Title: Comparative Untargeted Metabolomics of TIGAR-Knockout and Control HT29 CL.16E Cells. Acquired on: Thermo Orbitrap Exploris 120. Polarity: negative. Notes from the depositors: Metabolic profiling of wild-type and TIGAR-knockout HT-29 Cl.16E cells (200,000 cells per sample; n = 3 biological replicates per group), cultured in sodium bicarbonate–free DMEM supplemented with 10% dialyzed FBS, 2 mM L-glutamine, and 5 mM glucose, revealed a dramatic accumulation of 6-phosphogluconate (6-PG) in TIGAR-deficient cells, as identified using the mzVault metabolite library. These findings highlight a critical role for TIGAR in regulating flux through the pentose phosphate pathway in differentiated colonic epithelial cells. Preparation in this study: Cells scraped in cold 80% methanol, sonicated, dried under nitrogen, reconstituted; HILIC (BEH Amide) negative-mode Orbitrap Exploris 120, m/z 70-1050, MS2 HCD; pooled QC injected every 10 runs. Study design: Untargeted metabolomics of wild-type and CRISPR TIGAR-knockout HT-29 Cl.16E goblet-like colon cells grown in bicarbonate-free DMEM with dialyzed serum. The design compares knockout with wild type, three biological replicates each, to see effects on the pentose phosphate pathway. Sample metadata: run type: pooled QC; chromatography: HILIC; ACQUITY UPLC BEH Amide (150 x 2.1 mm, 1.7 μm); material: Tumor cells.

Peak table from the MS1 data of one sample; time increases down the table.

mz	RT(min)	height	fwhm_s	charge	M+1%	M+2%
671.0589	5.34	1.7e5	1	-	-	-
402.9943	5.34	1.6e5	2	-	-	-
563.0699	5.34	1.4e5	2	-	-	-
454.9752	5.34	1.1e5	2	-	-	-
624.9850	5.34	1.1e5	3	-	-	-
562.0920	5.35	7.3e5	3	1	20	-
923.0620	5.35	6.5e5	2	1	26	-
941.1512	5.35	3.8e5	2	-	-	-
485.0580	5.35	2.6e5	2	-	-	-
534.0969	5.35	2.4e5	5	1	38	-
902.1543	5.35	2.3e5	3	-	-	-
625.0787	5.35	2.3e5	3	-	-	-
665.0513	5.35	2.1e5	2	-	-	-
468.0630	5.35	1.9e5	3	-	-	-
877.1750	5.35	1.6e5	2	-	-	-
657.1213	5.35	1.1e5	2	-	-	-
577.1029	5.35	1.1e5	3	-	-	-
618.1123	5.35	7.0e5	3	-	-	-
635.1392	5.35	6.9e5	3	1	19	-
453.0324	5.35	5.9e5	2	-	-	-
524.9978	5.35	4.5e5	1	-	-	-
535.0366	5.35	4.2e5	2	-	-	-
917.0538	5.35	2.6e5	2	1	38	-
528.0642	5.35	1.3e5	2	-	-	-
467.0793	5.36	5.9e5	2	-	-	-
474.0581	5.36	3.2e5	2	-	-	-
566.0998	5.36	2.9e5	3	-	-	-
625.1500	5.36	2.7e5	2	-	-	-
736.1211	5.36	2.7e5	3	1	30	-
741.0650	5.36	2.6e5	2	-	-	-
489.0605	5.36	1.3e5	2	-	-	-
910.1497	5.36	1.2e5	3	-	-	-
581.1340	5.36	1.1e5	3	-	-	-
614.0999	5.37	5.1e5	2	1	20	-
535.1284	5.37	1.8e5	4	-	-	-
590.1042	5.37	1.3e5	3	-	-	-
579.0710	5.37	4.0e5	3	1	22	-
777.0491	5.37	2.5e5	1	-	-	-
820.0466	5.37	2.3e5	1	-	-	-
580.1018	5.37	2.1e5	4	-	-	-
726.1533	5.37	2.0e5	2	-	-	-
814.0378	5.37	1.4e5	1	-	-	-
623.1088	5.37	1.3e5	2	-	-	-
454.5709	5.37	1.2e5	3	-	-	-
546.0616	5.38	4.1e5	2	-	-	-
799.1420	5.38	1.6e5	2	-	-	-
588.1485	5.38	1.6e5	2	-	-	-
966.1092	5.38	1.2e5	2	-	-	-
1010.1705	5.38	1.2e5	1	-	-	-
776.0833	5.38	5.7e5	2	-	-	-
735.1156	5.38	4.4e5	6	-	-	-
718.0988	5.38	2.2e5	2	-	-	-
987.1190	5.38	1.8e5	2	-	-	-
907.1525	5.39	4.0e5	2	1	21	-
1038.2211	5.39	1.5e5	2	-	-	-
858.2358	5.39	1.4e5	2	-	-	-
866.1834	5.39	1.4e5	4	1	42	-
531.0914	5.39	1.4e5	5	-	-	-
466.0959	5.39	1.2e5	2	-	-	-
582.1687	5.40	4.2e5	3	1	20	-
502.2035	5.40	2.0e5	2	-	-	-
713.2389	5.40	1.6e5	2	-	-	-
827.1863	5.40	1.5e5	2	-	-	-
908.2274	5.40	1.3e5	2	-	-	-
1017.2126	5.40	1.2e5	1	-	-	-
625.2186	5.40	3.4e5	2	1	20	-
887.3572	5.40	2.7e5	2	1	35	-
392.2006	5.40	2.6e5	2	-	-	-
654.3396	5.40	2.4e5	2	-	-	-
983.2978	5.40	1.5e5	2	-	-	-
785.4089	5.40	1.4e5	1	-	-	-
633.2719	5.40	1.2e5	2	-	-	-
839.8229	5.40	1.1e5	1	-	-	-
705.1849	5.41	5.9e5	3	1	21	-
494.1495	5.41	4.8e5	2	-	-	-
967.3231	5.41	4.4e5	2	1	34	-
836.2540	5.41	3.9e5	2	1	22	-
511.0738	5.41	2.7e5	8	2	44	-
985.3257	5.41	2.3e5	2	2	68	-
879.8073	5.41	2.1e5	2	2	68	-
523.2704	5.41	2.0e5	2	-	-	-
945.8425	5.41	1.5e5	1	-	-	-
756.2878	5.41	1.5e5	2	-	-	-
655.1489	5.41	1.3e5	3	-	-	-
996.4457	5.41	1.2e5	2	-	-	-
854.2554	5.41	4.2e5	2	2	52	-
1047.2895	5.41	3.5e5	3	1	36	-
919.7896	5.41	3.0e5	2	2	91	-
1025.8081	5.41	2.3e5	2	-	-	-
788.7203	5.41	1.6e5	2	2	90	-
650.1054	5.41	1.5e5	3	-	-	-
932.1947	5.41	1.4e5	3	-	-	-
721.1577	5.41	1.2e5	2	-	-	-
930.7809	5.41	1.1e5	1	2	81	-
959.7728	5.42	4.6e5	2	2	66	-
894.7397	5.42	2.9e5	2	-	-	-
459.0202	5.42	2.0e5	4	-	-	-
829.2046	5.42	1.8e5	2	-	-	-
793.2049	5.42	1.4e5	4	-	-	-
970.7646	5.42	1.3e5	2	2	66	-
905.2293	5.42	1.1e5	2	2	78	-
934.2219	5.42	6.0e5	2	1	31	-
999.7561	5.42	4.5e5	2	1	28	-
828.7040	5.42	4.3e5	2	1	18	-
934.7231	5.42	3.1e5	2	2	59	-
1000.2570	5.42	2.3e5	2	-	-	-
590.0887	5.42	1.3e5	4	-	-	-
774.1591	5.42	1.1e5	5	-	-	-
403.0531	5.43	7.2e5	3	1	12	-
868.6867	5.43	5.1e5	2	2	55	-
974.7062	5.43	4.5e5	2	-	-	-
1039.7384	5.43	3.7e5	2	-	-	-
988.1931	5.43	2.2e5	4	1	51	-
801.1232	5.43	1.8e5	3	-	-	-
1040.2401	5.43	1.7e5	1	-	-	-
499.0414	5.43	1.6e5	5	-	-	-
879.6789	5.43	1.3e5	2	-	-	-
803.6539	5.43	1.2e5	2	-	-	-
712.0660	5.44	7.2e5	2	1	19	-
825.1250	5.44	6.8e5	2	1	26	-
908.6702	5.44	6.6e5	2	2	59	-
1014.1872	5.44	4.1e5	2	2	72	-
621.0374	5.44	3.8e5	2	1	25	-
803.1541	5.44	2.5e5	2	-	-	-
949.1545	5.44	2.1e5	1	-	-	-
919.6599	5.44	1.8e5	2	2	71	-
1012.1600	5.44	1.6e5	3	-	-	-
985.1940	5.44	1.6e5	2	-	-	-
483.0193	5.44	1.4e5	3	-	-	-
843.6367	5.44	1.3e5	2	-	-	-
710.0766	5.44	1.3e5	2	-	-	-
1018.1647	5.44	1.2e5	3	-	-	-
651.1400	5.44	1.2e5	2	-	-	-
954.1956	5.44	1.1e5	2	-	-	-
948.6530	5.44	6.9e5	1	-	-	-
446.0698	5.44	5.8e5	2	-	-	-
481.0306	5.44	4.3e5	4	1	15	14
670.0556	5.44	3.5e5	3	1	21	-
523.0126	5.44	3.4e5	3	-	-	-
907.2017	5.44	3.3e5	2	1	41	-
592.0223	5.44	2.9e5	2	-	-	-
881.0906	5.44	2.8e5	2	1	24	-
519.0418	5.44	2.3e5	4	-	-	-
638.1063	5.44	2.1e5	4	1	29	-
674.0554	5.44	2.1e5	3	1	30	-
730.0751	5.44	1.7e5	3	-	-	-
722.1206	5.44	1.6e5	2	-	-	-
946.1501	5.44	1.6e5	2	-	-	-
854.1263	5.44	1.5e5	1	-	-	-
903.1072	5.44	1.3e5	2	-	-	-
987.1660	5.45	6.0e5	1	-	-	-
565.1395	5.45	4.6e5	4	-	-	-
798.1137	5.45	4.3e5	2	1	18	-
887.0983	5.45	1.7e5	2	-	-	-
692.0673	5.45	1.7e5	3	1	25	-
532.1223	5.45	1.5e5	5	-	-	-
676.0627	5.45	1.2e5	3	-	-	-
587.0792	5.46	3.0e5	2	-	-	-
536.0684	5.46	2.9e5	2	1	17	-
722.0626	5.46	1.8e5	2	-	-	-
578.0430	5.46	1.5e5	2	-	-	-
709.1297	5.46	1.3e5	1	-	-	-
392.0171	5.46	1.2e5	2	-	-	-
658.1019	5.46	5.3e5	2	-	-	-
869.1370	5.46	3.4e5	1	-	-	-
562.0488	5.46	2.1e5	6	-	-	-
780.1526	5.46	2.0e5	1	-	-	-
574.0928	5.46	1.8e5	1	-	-	-
612.0827	5.46	1.3e5	3	1	33	-
412.9689	5.46	1.2e5	2	1	29	-
767.1889	5.46	1.1e5	1	-	-	-
851.1753	5.47	7.5e5	1	1	24	-
732.0472	5.47	6.9e5	2	1	25	-
391.0210	5.47	5.4e5	2	-	-	-
642.0851	5.47	4.3e5	4	1	33	-
447.0661	5.47	3.1e5	2	1	12	-
873.1572	5.47	2.6e5	1	-	-	-
626.1196	5.47	2.1e5	3	1	24	-
789.1478	5.47	1.9e5	1	1	32	-
802.1339	5.47	1.2e5	3	-	-	-
662.1227	5.47	4.6e5	2	1	18	-
412.0312	5.47	4.6e5	3	1	16	-
429.0578	5.47	3.8e5	3	1	17	-
793.1695	5.47	2.0e5	2	-	-	-
578.1133	5.47	1.7e5	2	-	-	-
471.1049	5.47	1.7e5	3	1	26	-
855.1958	5.48	6.6e5	2	1	26	8
515.1024	5.48	4.2e5	3	1	21	11
877.1779	5.48	2.8e5	1	1	21	-
528.1002	5.48	2.2e5	2	1	15	-
686.1608	5.48	1.8e5	2	-	-	-
598.1698	5.48	1.7e5	2	-	-	-
1008.2268	5.48	1.5e5	1	-	-	-
534.0976	5.48	1.1e5	3	-	-	-
519.1171	5.48	7.1e5	2	1	16	-
666.1424	5.48	5.9e5	2	1	19	-
881.1975	5.48	5.0e5	2	1	25	11
550.1837	5.48	4.5e5	2	1	22	-
467.0603	5.48	4.4e5	2	-	-	-
621.2206	5.48	3.3e5	2	1	31	-
